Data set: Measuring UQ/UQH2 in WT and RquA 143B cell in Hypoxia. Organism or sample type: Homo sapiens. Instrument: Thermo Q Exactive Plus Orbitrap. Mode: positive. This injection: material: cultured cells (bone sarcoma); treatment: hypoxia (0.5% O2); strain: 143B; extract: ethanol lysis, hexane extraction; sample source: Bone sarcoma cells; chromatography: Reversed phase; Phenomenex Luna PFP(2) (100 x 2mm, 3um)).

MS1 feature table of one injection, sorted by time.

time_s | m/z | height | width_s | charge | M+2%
97 | 760.958 | 5.8e4 | 4 | - | -
97 | 889.550 | 4.9e4 | 1 | - | -
97 | 801.664 | 1.6e5 | 3 | - | -
97 | 841.719 | 8.0e4 | 5 | - | -
97 | 680.485 | 4.5e4 | 1 | - | -
97 | 630.623 | 1.4e5 | 3 | 1 | -
98 | 788.055 | 5.5e4 | 2 | - | -
98 | 902.564 | 4.2e4 | 6 | - | -
98 | 842.683 | 9.5e4 | 1 | - | -
98 | 829.689 | 7.8e4 | 68 | - | -
98 | 610.592 | 9.1e4 | 1 | - | -
98 | 846.657 | 7.2e4 | 5 | - | -
98 | 787.483 | 5.5e4 | 3 | - | -
98 | 801.050 | 3.8e4 | 1 | - | -
98 | 835.624 | 7.1e4 | 1 | - | -
98 | 787.372 | 5.5e4 | 4 | - | -
98 | 741.548 | 3.7e4 | 2 | - | -
98 | 681.495 | 3.4e4 | 5 | - | -
99 | 600.610 | 3.7e4 | 8 | - | -
99 | 633.639 | 6.5e4 | 3 | - | -
99 | 830.683 | 4.3e4 | 2 | - | -
99 | 801.654 | 1.7e5 | 1 | - | -
100 | 731.576 | 1.6e5 | 20 | - | -
100 | 841.701 | 8.2e4 | 1 | - | -
100 | 665.532 | 5.9e4 | 29 | - | -
100 | 888.545 | 5.7e4 | 1 | - | -
100 | 886.531 | 5.5e4 | 1 | - | -
100 | 902.566 | 4.5e4 | 2 | - | -
100 | 741.535 | 3.5e4 | 1 | - | -
100 | 765.597 | 7.0e4 | 1 | - | -
100 | 835.607 | 6.3e4 | 2 | - | -
100 | 791.551 | 8.8e4 | 2 | - | -
100 | 872.706 | 3.7e4 | 13 | - | -
100 | 849.661 | 6.7e4 | 7 | - | -
100 | 694.557 | 5.1e4 | 10 | - | -
100 | 894.690 | 5.1e4 | 11 | - | -
100 | 615.626 | 1.2e5 | 2 | 1 | -
101 | 886.513 | 6.4e4 | 1 | - | -
101 | 858.599 | 4.0e4 | 8 | - | -
101 | 765.605 | 6.7e4 | 1 | - | -
101 | 788.378 | 5.3e4 | 2 | - | -
101 | 861.506 | 4.9e4 | 2 | - | -
101 | 876.549 | 4.5e4 | 5 | - | -
101 | 717.559 | 4.0e4 | 2 | - | -
101 | 760.958 | 4.8e4 | 1 | - | -
101 | 890.683 | 3.7e4 | 1 | - | -
101 | 841.706 | 8.3e4 | 1 | - | -
102 | 787.373 | 5.6e4 | 2 | - | -
102 | 902.558 | 3.7e4 | 2 | - | -
102 | 630.632 | 6.6e4 | 0 | - | -
102 | 888.558 | 5.8e4 | 8 | 1 | -
102 | 704.550 | 1.2e5 | 12 | - | -
102 | 882.598 | 3.7e4 | 5 | - | -
102 | 848.667 | 1.3e5 | 34 | - | -
102 | 804.680 | 5.5e4 | 4 | - | -
102 | 635.543 | 4.2e4 | 10 | - | -
102 | 791.627 | 1.4e5 | 16 | - | -
102 | 761.040 | 3.4e4 | 3 | - | -
102 | 801.665 | 1.6e5 | 5 | - | -
103 | 835.608 | 6.8e4 | 1 | - | -
103 | 739.546 | 4.1e4 | 10 | - | -
103 | 787.303 | 5.2e4 | 12 | - | -
103 | 648.460 | 4.3e4 | 1 | - | -
103 | 765.601 | 7.3e4 | 6 | - | -
103 | 751.553 | 5.1e4 | 1 | - | -
103 | 685.210 | 3.5e4 | 3 | - | -
103 | 626.522 | 4.6e4 | 6 | - | -
103 | 830.683 | 4.0e4 | 5 | - | -
103 | 842.677 | 1.0e5 | 12 | - | -
103 | 738.549 | 5.5e4 | 1 | - | -
103 | 828.544 | 4.2e4 | 2 | - | -
104 | 760.958 | 4.3e4 | 1 | - | -
104 | 630.624 | 7.7e4 | 3 | - | -
104 | 680.489 | 4.8e4 | 3 | - | -
105 | 791.626 | 1.5e5 | 2 | - | -
105 | 704.559 | 9.6e4 | 1 | - | -
105 | 843.734 | 8.0e4 | 10 | - | -
105 | 741.543 | 5.0e4 | 6 | - | -
105 | 604.531 | 1.3e5 | 55 | - | -
105 | 860.491 | 7.0e4 | 1 | - | -
105 | 801.668 | 1.5e5 | 1 | - | -
105 | 841.719 | 8.0e4 | 4 | - | -
105 | 920.710 | 3.9e4 | 24 | - | -
105 | 847.648 | 5.7e4 | 14 | - | -
105 | 885.551 | 5.2e4 | 11 | - | -
105 | 787.372 | 5.1e4 | 3 | - | -
105 | 625.518 | 7.9e4 | 23 | - | -
105 | 835.602 | 7.8e4 | 1 | - | -
105 | 684.205 | 4.2e4 | 19 | - | -
105 | 909.551 | 3.4e4 | 4 | - | -
106 | 801.655 | 1.4e5 | 1 | - | -
106 | 882.597 | 4.0e4 | 3 | - | -
106 | 863.655 | 7.5e4 | 1 | - | -
106 | 630.633 | 6.7e4 | 3 | - | -
106 | 738.539 | 7.3e4 | 4 | - | -
106 | 869.686 | 3.8e4 | 7 | - | -
106 | 851.680 | 8.5e4 | 17 | - | -
106 | 890.679 | 4.4e4 | 3 | - | -
106 | 664.542 | 1.3e5 | 14 | - | -
106 | 846.654 | 7.9e4 | 17 | - | -
106 | 906.601 | 6.4e4 | 1 | - | -
107 | 791.624 | 1.4e5 | 1 | - | -
107 | 740.541 | 8.6e4 | 3 | - | -
107 | 653.550 | 8.4e4 | 44 | 1 | -
107 | 905.595 | 5.6e4 | 9 | - | -
107 | 863.649 | 9.6e4 | 10 | - | -
107 | 647.457 | 7.4e4 | 1 | - | -
107 | 876.556 | 8.4e4 | 3 | - | -
107 | 851.550 | 4.3e4 | 1 | - | -
108 | 629.546 | 1.1e5 | 13 | - | -
108 | 905.593 | 5.2e4 | 3 | - | -
108 | 830.552 | 3.7e4 | 4 | - | -
108 | 850.523 | 1.1e5 | 2 | - | -
108 | 902.565 | 5.3e4 | 8 | - | -
108 | 877.565 | 4.1e4 | 1 | - | -
108 | 751.535 | 6.0e4 | 3 | - | -
108 | 890.681 | 3.5e4 | 2 | - | -
108 | 630.633 | 7.9e4 | 1 | - | -
108 | 886.536 | 5.0e4 | 8 | - | -
109 | 801.650 | 1.4e5 | 1 | - | -
109 | 765.596 | 6.2e4 | 2 | - | -
109 | 861.512 | 6.7e4 | 3 | - | -
109 | 889.565 | 4.4e4 | 7 | - | -
109 | 863.650 | 8.9e4 | 2 | - | -
109 | 835.602 | 7.1e4 | 2 | - | -
109 | 890.673 | 4.5e4 | 2 | - | -
109 | 872.705 | 3.7e4 | 5 | - | -
110 | 746.387 | 3.9e4 | 1 | - | -
110 | 887.557 | 9.8e4 | 1 | - | -
110 | 989.821 | 7.2e4 | 2 | - | -
110 | 892.681 | 6.1e4 | 19 | - | -
110 | 738.537 | 5.3e4 | 2 | - | -
110 | 787.483 | 5.2e4 | 2 | - | -
110 | 889.545 | 3.7e4 | 1 | - | -
110 | 830.685 | 3.4e4 | 4 | - | -
110 | 679.510 | 6.0e4 | 15 | - | -
110 | 804.671 | 5.4e4 | 5 | - | -
110 | 741.553 | 4.1e4 | 2 | - | -
110 | 787.373 | 5.3e4 | 4 | - | -
110 | 784.040 | 3.4e4 | 1 | - | -
110 | 740.533 | 8.6e4 | 3 | - | -
111 | 647.456 | 1.5e5 | 0 | 1 | -
111 | 680.489 | 5.1e4 | 2 | 1 | -
111 | 761.040 | 3.5e4 | 2 | - | -
111 | 861.494 | 6.8e4 | 3 | - | -
111 | 849.674 | 5.9e4 | 3 | - | -
111 | 887.546 | 9.5e4 | 0 | - | -
111 | 788.312 | 5.8e4 | 26 | - | -
111 | 795.066 | 3.7e4 | 12 | - | -
111 | 863.658 | 8.3e4 | 6 | - | -
111 | 841.719 | 8.0e4 | 3 | - | -
111 | 630.631 | 7.0e4 | 3 | - | -
111 | 801.656 | 1.6e5 | 8 | - | -
111 | 787.486 | 5.5e4 | 2 | - | -
111 | 889.552 | 5.4e4 | 6 | - | -
111 | 788.055 | 4.2e4 | 3 | - | -
111 | 786.110 | 3.6e4 | 1 | - | -
112 | 664.542 | 1.1e5 | 6 | - | -
112 | 804.667 | 4.4e4 | 2 | - | -
112 | 717.565 | 4.6e4 | 9 | - | -
112 | 902.565 | 5.2e4 | 9 | - | -
112 | 781.565 | 1.0e5 | 8 | - | -
112 | 843.733 | 5.3e4 | 1 | - | -
112 | 793.066 | 5.5e4 | 6 | - | -
112 | 636.498 | 3.8e4 | 5 | - | -
113 | 738.546 | 5.5e4 | 5 | - | -
113 | 631.626 | 3.4e4 | 8 | - | -
113 | 801.056 | 5.4e4 | 5 | - | -
113 | 815.074 | 4.2e4 | 7 | - | -
113 | 890.671 | 3.5e4 | 1 | - | -
113 | 835.605 | 7.1e4 | 1 | - | -
113 | 787.372 | 5.0e4 | 9 | - | -
113 | 741.550 | 3.9e4 | 3 | - | -
113 | 765.596 | 7.2e4 | 1 | - | -
113 | 889.546 | 5.4e4 | 3 | - | -
113 | 828.549 | 5.1e4 | 6 | - | -
113 | 761.216 | 5.0e4 | 10 | - | -
113 | 888.532 | 7.7e4 | 6 | - | -
113 | 846.527 | 4.1e4 | 1 | - | -
113 | 694.556 | 4.6e4 | 5 | - | -
113 | 600.609 | 3.9e4 | 5 | - | -
113 | 750.537 | 7.6e4 | 8 | - | -
113 | 805.561 | 4.6e4 | 7 | - | -
114 | 870.547 | 5.1e4 | 13 | - | -
114 | 804.670 | 4.5e4 | 1 | - | -
114 | 780.055 | 5.5e4 | 15 | - | -
114 | 843.713 | 4.7e4 | 1 | - | -
114 | 704.557 | 1.1e5 | 3 | - | -
114 | 841.719 | 7.6e4 | 3 | - | -
114 | 849.659 | 6.0e4 | 4 | - | -
114 | 787.303 | 5.1e4 | 5 | - | -
114 | 781.057 | 4.8e4 | 9 | - | -
114 | 845.534 | 4.3e4 | 13 | - | -
114 | 807.083 | 4.2e4 | 5 | - | -
114 | 828.551 | 5.6e4 | 1 | - | -
114 | 751.554 | 4.2e4 | 1 | - | -
114 | 835.607 | 6.4e4 | 2 | - | -
115 | 887.554 | 1.0e5 | 20 | - | -
115 | 841.707 | 7.1e4 | 2 | - | -
115 | 828.530 | 6.7e4 | 1 | - | -
